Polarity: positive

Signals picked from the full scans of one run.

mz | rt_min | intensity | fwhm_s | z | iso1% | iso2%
545.453 | 17.11 | 1.4e2 | 4 | - | - | -
401.282 | 17.11 | 1.9e2 | 41 | - | - | -
512.406 | 17.11 | 1.5e2 | 30 | - | - | -
576.518 | 17.13 | 1.9e2 | 21 | - | - | -
484.379 | 17.14 | 3.0e2 | 110 | - | - | -
578.547 | 17.14 | 2.2e2 | 7 | - | - | -
592.558 | 17.14 | 2.1e2 | 25 | - | - | -
608.591 | 17.14 | 1.9e2 | 13 | - | - | -
491.416 | 17.14 | 1.8e2 | 30 | - | - | -
517.427 | 17.14 | 1.8e2 | 8 | - | - | -
496.446 | 17.14 | 1.6e2 | 6 | - | - | -
700.588 | 17.14 | 1.6e2 | 6 | - | - | -
586.472 | 17.14 | 1.6e2 | 3 | - | - | -
606.574 | 17.15 | 2.3e2 | 29 | - | - | -
594.582 | 17.15 | 1.9e2 | 7 | - | - | -
479.415 | 17.15 | 1.8e2 | 34 | - | - | -
573.463 | 17.15 | 1.8e2 | 14 | - | - | -
465.399 | 17.15 | 1.6e2 | 13 | - | - | -
648.628 | 17.15 | 1.4e2 | 9 | - | - | -
526.430 | 17.16 | 2.1e2 | 11 | - | - | -
571.460 | 17.16 | 1.9e2 | 16 | - | - | -
449.373 | 17.16 | 1.8e2 | 50 | - | - | -
575.477 | 17.16 | 1.8e2 | 4 | - | - | -
461.370 | 17.16 | 1.6e2 | 27 | - | - | -
632.595 | 17.16 | 1.6e2 | 30 | - | - | -
585.467 | 17.16 | 1.6e2 | 2 | - | - | -
588.525 | 17.16 | 1.5e2 | 17 | - | - | -
589.498 | 17.16 | 1.5e2 | 7 | - | - | -
572.455 | 17.17 | 2.4e2 | 13 | - | - | -
552.516 | 17.17 | 2.2e2 | 8 | - | - | -
527.426 | 17.17 | 1.7e2 | 8 | - | - | -
582.580 | 17.17 | 1.5e2 | 16 | - | - | -
563.468 | 17.17 | 3.2e2 | 4 | - | - | -
616.518 | 17.17 | 2.1e2 | 3 | - | - | -
550.513 | 17.17 | 2.0e2 | 7 | - | - | -
498.395 | 17.17 | 1.8e2 | 42 | - | - | -
600.486 | 17.18 | 1.8e2 | 5 | - | - | -
491.416 | 17.18 | 1.7e2 | 9 | - | - | -
576.528 | 17.18 | 1.6e2 | 6 | - | - | -
494.446 | 17.18 | 1.4e2 | 6 | - | - | -
528.411 | 17.19 | 2.6e2 | 38 | - | - | -
482.414 | 17.19 | 2.1e2 | 5 | - | - | -
562.507 | 17.19 | 1.9e2 | 13 | - | - | -
590.538 | 17.19 | 1.8e2 | 22 | - | - | -
542.430 | 17.19 | 1.6e2 | 42 | - | - | -
438.375 | 17.19 | 1.6e2 | 19 | - | - | -
506.439 | 17.19 | 1.4e2 | 17 | - | - | -
593.531 | 17.20 | 1.8e2 | 9 | - | - | -
566.539 | 17.21 | 2.1e2 | 13 | - | - | -
620.595 | 17.22 | 1.9e2 | 14 | - | - | -
628.524 | 17.22 | 1.6e2 | 10 | - | - | -
396.329 | 17.22 | 1.6e2 | 41 | - | - | -
610.600 | 17.22 | 1.5e2 | 12 | - | - | -
550.501 | 17.23 | 1.8e2 | 3 | - | - | -
538.512 | 17.23 | 1.5e2 | 4 | - | - | -
512.412 | 17.23 | 1.4e2 | 3 | - | - | -
602.529 | 17.25 | 1.6e2 | 11 | - | - | -
503.415 | 17.26 | 2.0e2 | 18 | - | - | -
594.572 | 17.26 | 1.9e2 | 5 | - | - | -
579.510 | 17.26 | 1.9e2 | 8 | - | - | -
357.255 | 17.26 | 1.6e2 | 19 | - | - | -
618.568 | 17.27 | 1.7e2 | 7 | - | - | -
622.611 | 17.27 | 1.6e2 | 6 | - | - | -
536.493 | 17.27 | 1.6e2 | 4 | - | - | -
517.433 | 17.27 | 1.5e2 | 3 | - | - | -
557.452 | 17.27 | 1.5e2 | 17 | - | - | -
636.618 | 17.28 | 1.6e2 | 11 | - | - | -
419.320 | 17.28 | 1.9e2 | 31 | - | - | -
524.495 | 17.28 | 1.8e2 | 6 | - | - | -
548.490 | 17.28 | 1.6e2 | 8 | - | - | -
519.444 | 17.28 | 1.6e2 | 37 | - | - | -
459.347 | 17.28 | 1.5e2 | 32 | - | - | -
650.626 | 17.28 | 1.5e2 | 4 | - | - | -
526.424 | 17.29 | 1.8e2 | 6 | - | - | -
505.429 | 17.29 | 1.7e2 | 20 | - | - | -
487.379 | 17.29 | 1.7e2 | 14 | - | - | -
441.345 | 17.29 | 1.6e2 | 6 | - | - | -
562.496 | 17.30 | 1.8e2 | 5 | - | - | -
522.479 | 17.31 | 1.6e2 | 22 | - | - | -
517.425 | 17.33 | 1.8e2 | 9 | - | - | -
634.608 | 17.33 | 1.6e2 | 9 | - | - | -
648.618 | 17.33 | 1.6e2 | 4 | - | - | -
538.512 | 17.33 | 1.6e2 | 13 | - | - | -
549.478 | 17.34 | 1.6e2 | 10 | - | - | -
694.492 | 17.35 | 2.5e2 | 7 | - | - | -
604.551 | 17.35 | 2.0e2 | 20 | - | - | -
571.466 | 17.35 | 1.7e2 | 4 | - | - | -
695.512 | 17.35 | 1.5e2 | 4 | - | - | -
512.404 | 17.35 | 1.5e2 | 10 | - | - | -
481.427 | 17.35 | 1.5e2 | 8 | - | - | -
526.433 | 17.36 | 1.9e2 | 2 | - | - | -
594.579 | 17.36 | 1.9e2 | 4 | 1 | 40 | -
709.524 | 17.36 | 1.7e2 | 8 | - | - | -
536.488 | 17.36 | 1.5e2 | 4 | - | - | -
764.531 | 17.37 | 5.0e2 | 7 | 1 | 47 | -
763.512 | 17.37 | 4.4e2 | 7 | - | - | -
750.518 | 17.37 | 2.8e2 | 6 | 1 | 68 | 26
663.453 | 17.37 | 2.8e2 | 7 | 1 | 53 | -
708.506 | 17.37 | 2.8e2 | 5 | - | - | -
503.416 | 17.37 | 1.8e2 | 18 | - | - | -
